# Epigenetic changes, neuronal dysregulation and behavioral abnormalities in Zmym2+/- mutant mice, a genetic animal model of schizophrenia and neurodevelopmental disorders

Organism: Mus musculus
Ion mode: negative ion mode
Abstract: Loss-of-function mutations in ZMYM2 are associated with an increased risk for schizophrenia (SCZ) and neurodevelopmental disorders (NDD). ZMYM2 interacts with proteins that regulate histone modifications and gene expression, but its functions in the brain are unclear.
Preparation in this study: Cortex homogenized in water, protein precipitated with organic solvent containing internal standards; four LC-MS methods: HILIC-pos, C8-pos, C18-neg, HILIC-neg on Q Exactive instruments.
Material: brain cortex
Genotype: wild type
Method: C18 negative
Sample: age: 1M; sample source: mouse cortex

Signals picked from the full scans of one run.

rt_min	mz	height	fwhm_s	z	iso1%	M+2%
0.95	316.980	3.9e5	2	-	-	-
0.95	144.869	3.8e5	2	-	-	-
0.96	207.014	1.6e6	5	-	-	-
0.96	366.020	1.1e6	2	1	10	-
0.96	125.873	7.8e5	2	-	-	-
0.96	407.941	5.9e5	3	-	-	-
0.96	127.870	5.6e5	2	-	-	-
0.96	505.917	4.3e5	3	-	-	-
0.96	231.999	1.3e6	2	-	-	-
0.96	247.964	6.7e5	2	-	-	-
0.96	80.916	6.1e5	2	-	-	-
0.96	309.964	6.0e5	3	-	-	-
0.96	186.865	4.8e5	3	-	-	-
0.96	183.886	4.6e5	3	-	-	-
0.96	604.068	4.5e5	2	-	-	-
0.96	221.834	4.3e5	2	-	-	-
0.96	426.041	3.6e5	3	-	-	-
0.96	279.038	2.0e6	2	1	9	34
0.96	341.038	8.0e5	2	-	-	-
0.96	315.981	6.4e5	2	-	-	-
0.96	78.918	6.0e5	2	-	-	-
0.97	391.976	9.7e5	3	-	-	-
0.97	413.959	7.5e5	2	-	-	-
0.97	166.975	7.4e5	5	-	-	-
0.97	582.988	5.7e5	2	-	-	-
0.97	456.052	5.6e5	3	-	-	-
0.97	180.859	4.0e5	3	-	-	-
0.97	199.805	2.8e6	2	-	-	-
0.97	166.018	2.5e6	4	-	-	-
0.97	243.062	1.3e6	2	1	10	-
0.97	282.084	1.1e6	3	-	-	-
0.97	491.030	9.7e5	2	1	14	-
0.97	485.013	9.2e5	3	1	17	-
0.97	279.907	8.9e5	3	-	-	-
0.97	216.919	7.4e5	2	-	-	-
0.97	336.878	7.3e5	2	-	-	-
0.97	360.970	6.8e5	3	-	-	-
0.97	201.802	4.5e5	2	-	-	-
0.97	298.905	4.4e5	2	-	-	-
0.97	302.533	4.1e5	2	-	-	-
